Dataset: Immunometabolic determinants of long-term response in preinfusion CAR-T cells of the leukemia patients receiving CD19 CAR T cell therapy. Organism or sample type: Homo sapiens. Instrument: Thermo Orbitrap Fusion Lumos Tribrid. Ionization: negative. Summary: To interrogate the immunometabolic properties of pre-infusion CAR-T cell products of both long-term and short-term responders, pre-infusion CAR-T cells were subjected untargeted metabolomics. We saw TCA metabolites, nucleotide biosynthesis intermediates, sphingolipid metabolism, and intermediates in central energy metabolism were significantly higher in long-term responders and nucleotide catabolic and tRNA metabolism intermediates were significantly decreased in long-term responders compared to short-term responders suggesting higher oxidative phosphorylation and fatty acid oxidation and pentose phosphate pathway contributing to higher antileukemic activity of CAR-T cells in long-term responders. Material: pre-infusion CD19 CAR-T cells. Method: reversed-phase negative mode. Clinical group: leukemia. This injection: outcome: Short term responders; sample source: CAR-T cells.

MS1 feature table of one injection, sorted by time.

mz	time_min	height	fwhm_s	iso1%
669.0187	11.59	1.1e5	24	-
655.0032	11.59	9.6e4	10	-
761.0250	11.59	9.6e4	11	-
719.0154	11.59	9.5e4	10	-
625.0134	11.59	8.4e4	9	-
653.0076	11.59	7.7e4	6	-
205.0090	11.59	7.2e4	8	-
510.9845	11.59	7.1e4	9	-
410.1630	11.59	6.1e4	12	-
765.0357	11.59	6.0e4	11	-
695.0177	11.59	5.9e4	8	-
493.0313	11.59	5.4e4	5	-
576.9935	11.59	5.4e4	5	-
571.0235	11.59	5.0e4	6	-
661.0353	11.59	4.7e4	4	-
633.0008	11.60	8.7e4	19	-
265.1483	11.60	7.6e4	11	-
622.9968	11.60	7.5e4	9	-
775.0411	11.60	6.1e4	9	-
428.9812	11.60	5.5e4	37	-
129.0197	11.60	5.3e4	23	-
229.0096	11.61	6.1e4	13	-
629.0067	11.61	5.3e4	4	-
682.9981	11.61	4.8e4	6	-
201.0731	11.63	8.6e4	7	-
564.9932	11.63	6.0e4	15	-
577.0336	11.63	5.3e4	11	-
299.0139	11.64	4.9e4	15	-
216.8540	11.65	2.6e5	8	-
202.1247	11.65	1.2e5	4	-
600.9943	11.65	9.5e4	10	-
843.0249	11.65	8.3e4	7	-
547.4052	11.65	7.7e4	8	-
743.0351	11.65	6.0e4	6	-
311.0144	11.65	5.7e4	6	-
196.9863	11.65	5.6e4	5	-
697.0141	11.66	1.0e5	10	-
367.0208	11.66	6.0e4	25	-
459.0284	11.66	5.7e4	3	-
783.0278	11.67	8.3e4	10	-
575.0168	11.67	5.5e4	14	-
747.0099	11.67	8.7e4	16	-
701.0248	11.67	6.6e4	25	-
114.9343	11.68	2.0e5	35	-
118.9272	11.68	1.2e5	15	-
574.9976	11.68	1.0e5	8	-
567.0103	11.68	1.0e5	10	-
685.0134	11.68	9.2e4	11	-
793.0320	11.68	8.9e4	10	-
779.0171	11.68	8.5e4	13	-
119.9472	11.68	8.3e4	32	-
755.0202	11.68	7.2e4	4	-
687.0092	11.69	1.2e5	6	-
811.0229	11.69	1.1e5	11	-
235.0000	11.69	9.7e4	3	-
185.0034	11.69	9.6e4	9	-
665.0069	11.69	9.6e4	14	-
542.9911	11.69	8.3e4	12	-
554.9912	11.69	8.1e4	6	-
501.0370	11.69	7.4e4	6	-
815.0347	11.69	7.3e4	11	-
464.9822	11.69	5.9e4	6	-
355.0019	11.70	1.2e5	6	-
590.9905	11.70	7.3e4	12	-
566.9904	11.71	9.1e4	12	-
488.9823	11.71	7.1e4	11	-
751.0220	11.72	9.7e4	4	-
621.0003	11.72	6.7e4	18	-
861.0195	11.72	6.4e4	3	-
585.0204	11.73	1.1e5	6	-
769.0133	11.73	8.9e4	6	-
379.2165	11.73	8.7e4	12	-
311.0143	11.73	7.7e4	3	-
322.9952	11.75	1.4e5	8	-
299.0140	11.75	1.0e5	6	-
255.0064	11.75	9.5e4	8	-
511.0226	11.76	1.5e5	14	-
695.0186	11.76	1.1e5	7	-
202.1194	11.77	3.0e5	6	-
202.1150	11.77	2.5e5	4	-
210.9861	11.77	2.5e5	12	-
234.9841	11.77	2.4e5	13	-
202.2499	11.77	2.3e5	9	-
529.0138	11.77	1.9e5	15	-
337.0304	11.77	1.5e5	13	-
159.0076	11.77	1.2e5	8	-
279.0075	11.77	1.0e5	7	-
561.0199	11.77	8.6e4	10	-
439.0038	11.78	3.3e5	13	-
374.9908	11.78	3.2e5	14	-
186.9994	11.78	2.9e5	13	-
410.9911	11.78	2.6e5	12	-
161.0108	11.78	2.5e5	11	-
394.9974	11.78	2.5e5	13	-
511.0042	11.78	2.4e5	12	-
288.9928	11.78	2.4e5	11	-
190.9942	11.78	2.2e5	13	-
553.0144	11.78	2.1e5	14	-
563.0174	11.78	2.1e5	13	-
301.0112	11.78	2.1e5	12	-
595.0244	11.78	2.0e5	10	-
364.9881	11.78	2.0e5	11	-
427.0219	11.78	1.9e5	11	-
238.9952	11.78	1.9e5	14	-
238.9810	11.78	1.8e5	11	-
329.0059	11.78	1.8e5	15	-
178.2917	11.78	1.7e5	6	-
485.0259	11.78	1.6e5	14	-
188.9981	11.78	1.5e5	10	-
535.0236	11.78	1.5e5	14	-
504.9946	11.78	1.5e5	16	-
445.0321	11.78	1.5e5	11	-
562.9968	11.78	1.2e5	17	-
501.0373	11.78	1.2e5	4	-
332.9832	11.78	1.2e5	7	-
127.0015	11.78	1.1e5	29	-
558.9842	11.78	1.1e5	13	-
255.0269	11.78	1.1e5	8	-
585.0010	11.78	1.1e5	4	-
555.0310	11.78	1.0e5	7	-
625.0140	11.78	8.7e4	7	-
260.9829	11.79	3.3e5	10	-
410.1628	11.79	2.6e5	5	-
411.0099	11.79	2.4e5	13	-
366.9845	11.79	2.3e5	13	-
257.0056	11.79	2.3e5	13	-
519.0105	11.79	2.0e5	9	-
158.9878	11.79	1.8e5	13	-
447.0281	11.79	1.7e5	14	-
347.0145	11.79	1.7e5	13	-
135.9712	11.79	1.6e5	7	-
320.9823	11.79	1.4e5	11	-
337.0113	11.79	1.4e5	18	-
577.0146	11.79	1.3e5	6	-
663.0127	11.79	1.1e5	13	-
382.9802	11.79	1.1e5	3	-
512.9821	11.79	9.4e4	5	-
164.9969	11.79	9.3e4	10	-
209.0037	11.80	3.0e5	13	-
208.9839	11.80	2.6e5	14	-
385.0120	11.80	2.5e5	13	-
396.9944	11.80	2.5e5	13	-
273.0173	11.80	2.5e5	17	-
400.9880	11.80	2.3e5	13	-
152.9972	11.80	2.2e5	17	-
493.0137	11.80	2.1e5	13	-
443.0163	11.80	2.0e5	14	-
454.9977	11.80	1.9e5	16	-
387.0089	11.80	1.8e5	14	-
362.9912	11.80	1.7e5	16	-
314.9906	11.80	1.7e5	16	-
441.0195	11.80	1.7e5	14	-
489.0200	11.80	1.6e5	14	-
191.0140	11.80	1.6e5	14	-
313.0111	11.80	1.5e5	17	-
463.0038	11.81	3.2e5	11	-
348.9935	11.81	3.1e5	13	-
220.9848	11.81	2.9e5	13	-
499.0045	11.81	2.8e5	14	-
186.9830	11.81	2.7e5	12	-
286.9963	11.81	2.7e5	14	-
365.0059	11.81	2.7e5	13	-
489.0009	11.81	2.7e5	14	-
371.0154	11.81	2.7e5	14	-
118.0049	11.81	2.7e5	11	-
343.0023	11.81	2.6e5	11	-
283.0016	11.81	2.6e5	14	-
425.0065	11.81	2.5e5	13	-
346.9969	11.81	2.5e5	12	-
204.9883	11.81	2.5e5	12	-
513.0199	11.81	2.5e5	13	-
278.9895	11.81	2.4e5	13	-
523.0039	11.81	2.4e5	14	-
333.0181	11.81	2.3e5	14	-
485.0066	11.81	2.3e5	12	-
533.0073	11.81	2.3e5	13	-
349.0128	11.81	2.3e5	13	-
292.9877	11.81	2.2e5	14	-
495.0101	11.81	2.2e5	12	-
437.0068	11.81	2.2e5	13	-
463.0230	11.81	2.2e5	15	-
503.0167	11.81	2.2e5	14	-
266.9893	11.81	2.0e5	14	-
281.0043	11.81	2.0e5	14	-
457.0133	11.81	1.9e5	13	-
597.0204	11.81	1.8e5	15	-
260.9980	11.81	1.7e5	14	-
413.0251	11.81	1.6e5	17	-
472.9884	11.81	1.6e5	11	-
272.9809	11.81	1.5e5	13	-
254.9913	11.81	1.5e5	2	-
146.0001	11.81	1.5e5	7	-
367.0207	11.81	1.4e5	15	-
418.9802	11.81	1.3e5	9	-
566.9908	11.81	1.2e5	7	-
579.0307	11.81	1.2e5	11	-
479.0346	11.81	1.1e5	13	-
507.0298	11.81	1.0e5	5	-
383.0154	11.81	3.3e5	13	-
298.9960	11.81	3.3e5	12	-
429.0007	11.81	3.1e5	13	-
320.9991	11.81	2.9e5	11	-
274.9960	11.81	2.9e5	13	-
246.9839	11.81	2.9e5	12	-
231.9437	11.81	2.8e5	10	-
413.0063	11.81	2.8e5	14	-
353.0054	11.81	2.7e5	14	-
521.0077	11.81	2.6e5	12	-
318.9836	11.81	2.6e5	13	-
393.0002	11.81	2.6e5	14	-
284.9814	11.81	2.6e5	10	-
344.9817	11.81	2.6e5	12	-
401.8994	11.81	2.3e5	7	-
480.9941	11.81	2.3e5	14	-
565.0133	11.81	2.2e5	12	-
344.9998	11.81	2.1e5	13	-
486.8779	11.81	2.0e5	4	-
316.9215	11.81	1.9e5	8	-
269.0039	11.81	1.9e5	14	-
514.9977	11.81	1.8e5	13	-
429.0188	11.81	1.8e5	14	-
392.9828	11.81	1.8e5	12	-
321.0178	11.81	1.8e5	13	-
330.9841	11.81	1.7e5	11	-
525.0012	11.81	1.7e5	12	-
361.0121	11.81	1.6e5	17	-
128.9971	11.81	1.5e5	17	-
370.9799	11.81	1.5e5	12	-
196.9862	11.81	1.5e5	13	-
593.0075	11.81	1.4e5	14	-
552.9943	11.81	1.4e5	10	-
357.0175	11.81	1.3e5	13	-
581.0283	11.81	1.2e5	5	-
359.0154	11.81	1.2e5	18	-
377.0243	11.81	1.0e5	12	-
502.9792	11.81	9.6e4	9	-
436.9882	11.82	3.3e5	11	-
360.9936	11.82	3.1e5	12	-
162.9991	11.82	3.0e5	14	-
415.0036	11.82	2.9e5	13	-
331.0024	11.82	2.9e5	13	-
328.9873	11.82	2.8e5	12	-
431.0162	11.82	2.8e5	13	-
354.9848	11.82	2.7e5	12	-
317.0059	11.82	2.6e5	14	-
461.0071	11.82	2.6e5	12	-
437.0242	11.82	2.5e5	12	-
531.0107	11.82	2.4e5	12	-
372.9939	11.82	2.4e5	11	-
377.0060	11.82	2.3e5	12	-
459.0107	11.82	2.2e5	14	-
381.0190	11.82	2.1e5	13	-
250.9789	11.82	2.0e5	9	-
414.9859	11.82	2.0e5	13	-
201.0003	11.82	2.0e5	16	-
355.0023	11.82	2.0e5	12	-
393.0188	11.82	2.0e5	14	-
222.9844	11.82	2.0e5	12	-
541.0143	11.82	1.9e5	13	-
559.0045	11.82	1.9e5	12	-
252.9912	11.82	1.9e5	13	-
491.0169	11.82	1.9e5	14	-
290.9890	11.82	1.7e5	11	-
506.9916	11.82	1.7e5	14	-
340.9867	11.82	1.7e5	12	-
574.9978	11.82	1.6e5	7	-
116.9960	11.82	1.5e5	15	-
527.0357	11.82	1.5e5	13	-
425.0248	11.82	1.5e5	17	-
132.9909	11.82	1.5e5	12	-
621.0017	11.82	1.4e5	5	-
449.0245	11.82	1.4e5	16	-
365.0241	11.82	1.4e5	16	-
185.0034	11.82	1.3e5	12	-
324.9935	11.83	3.3e5	13	-
334.9968	11.83	3.2e5	13	-
505.0129	11.83	3.1e5	11	-
434.9916	11.83	3.1e5	13	-
310.9962	11.83	3.1e5	11	-
420.9945	11.83	3.1e5	11	-
515.0164	11.83	3.0e5	12	-
241.0109	11.83	3.0e5	14	-
427.0040	11.83	2.9e5	11	-
161.9140	11.83	2.9e5	20	-
363.0086	11.83	2.8e5	13	-
304.9871	11.83	2.8e5	13	-
432.9945	11.83	2.8e5	13	-
477.0012	11.83	2.8e5	11	-
370.9964	11.83	2.8e5	11	-
142.9929	11.83	2.7e5	13	-
442.9975	11.83	2.7e5	12	-
338.9900	11.83	2.7e5	12	-
201.0718	11.83	2.7e5	15	-
458.9914	11.83	2.6e5	14	-
236.9962	11.83	2.6e5	12	-
424.9885	11.83	2.5e5	12	-
378.9847	11.83	2.4e5	10	-
405.0003	11.83	2.4e5	11	-
233.0048	11.83	2.4e5	12	-
426.9850	11.83	2.4e5	13	-
453.0195	11.83	2.3e5	12	-
214.9940	11.83	2.3e5	16	-
412.9886	11.83	2.3e5	12	-
272.9980	11.83	2.3e5	14	-
397.0124	11.83	2.2e5	13	-
569.0257	11.83	2.2e5	11	-
289.0115	11.83	2.2e5	10	-
446.9917	11.83	2.2e5	11	-
516.9952	11.83	2.2e5	11	-
497.0075	11.83	2.2e5	11	-
482.9917	11.83	2.2e5	11	-
387.0271	11.83	2.2e5	13	-
526.9983	11.83	2.2e5	14	-
342.9849	11.83	2.1e5	12	-
486.9850	11.83	2.1e5	8	-
469.0131	11.83	2.1e5	13	-
469.0310	11.83	2.1e5	11	-
407.0153	11.83	1.9e5	12	-
518.9916	11.83	1.9e5	10	-
428.9820	11.83	1.9e5	11	-
262.9784	11.83	1.9e5	8	-
462.9859	11.83	1.9e5	12	-
254.9873	11.83	1.9e5	8	-
390.9856	11.83	1.8e5	11	-
356.9814	11.83	1.8e5	12	-
197.0042	11.83	1.8e5	18	-
212.9973	11.83	1.7e5	11	-
202.9918	11.83	1.7e5	8	-
231.0056	11.83	1.7e5	12	-
335.0147	11.83	1.7e5	14	-
528.9944	11.83	1.6e5	13	-
645.0228	11.83	1.6e5	8	-
496.9887	11.83	1.6e5	16	-
286.9768	11.83	1.5e5	12	-
501.0199	11.83	1.5e5	14	-
435.0279	11.83	1.5e5	13	-
530.9915	11.83	1.4e5	15	-
542.9914	11.83	1.4e5	9	-
488.9828	11.83	1.3e5	8	-
174.9996	11.83	1.3e5	10	-
517.0329	11.83	1.3e5	8	-
505.0323	11.83	1.2e5	4	-
589.0147	11.83	1.2e5	3	-
568.9880	11.83	1.2e5	10	-
440.9823	11.83	1.1e5	17	-
478.9796	11.83	1.1e5	6	-
352.9883	11.84	3.2e5	11	-
487.0218	11.84	3.1e5	13	-
240.9911	11.84	3.1e5	13	-
478.9978	11.84	3.0e5	9	-
465.0007	11.84	2.9e5	12	-
471.0099	11.84	2.8e5	13	-
444.9950	11.84	2.8e5	11	-
435.0092	11.84	2.4e5	13	-
450.9858	11.84	2.4e5	8	-
484.9886	11.84	2.2e5	11	-
527.0166	11.84	2.2e5	11	-
395.0152	11.84	2.2e5	16	-
492.9947	11.84	2.1e5	11	-
154.9929	11.84	2.1e5	14	-
545.0071	11.84	2.1e5	14	-
271.0015	11.84	2.1e5	11	-
474.9855	11.84	2.1e5	11	-
409.0130	11.84	2.1e5	14	-
498.9848	11.84	2.1e5	10	-
306.9843	11.84	2.0e5	13	-
315.0084	11.84	2.0e5	15	-
507.0106	11.84	2.0e5	12	-
419.0155	11.84	2.0e5	12	-
460.9887	11.84	2.0e5	12	-
555.0097	11.84	2.0e5	14	-
312.9923	11.84	1.9e5	14	-
303.0083	11.84	1.8e5	14	-
451.0218	11.84	1.8e5	12	-
293.0047	11.84	1.7e5	13	-
280.9856	11.84	1.7e5	16	-
508.9884	11.84	1.7e5	14	-
248.9968	11.84	1.7e5	16	-
295.0011	11.84	1.7e5	16	-
345.0169	11.84	1.7e5	12	-
549.0202	11.84	1.7e5	10	-
494.9921	11.84	1.7e5	12	-
461.0254	11.84	1.6e5	12	-
476.9823	11.84	1.6e5	11	-
267.0071	11.84	1.6e5	17	-
454.9793	11.84	1.5e5	9	-
577.0337	11.84	1.4e5	14	-
346.9781	11.84	1.4e5	9	-
631.0054	11.84	1.4e5	6	-
353.0246	11.84	1.4e5	13	-
510.9848	11.84	1.3e5	7	-
493.0322	11.84	1.3e5	4	-
647.0173	11.84	1.3e5	14	-
397.0306	11.84	1.3e5	16	-
466.9797	11.84	1.2e5	7	-
459.0280	11.84	1.2e5	7	-
617.0071	11.84	1.1e5	6	-
451.0402	11.84	1.1e5	18	-
379.0211	11.84	1.1e5	8	-
198.9843	11.84	9.8e4	4	-
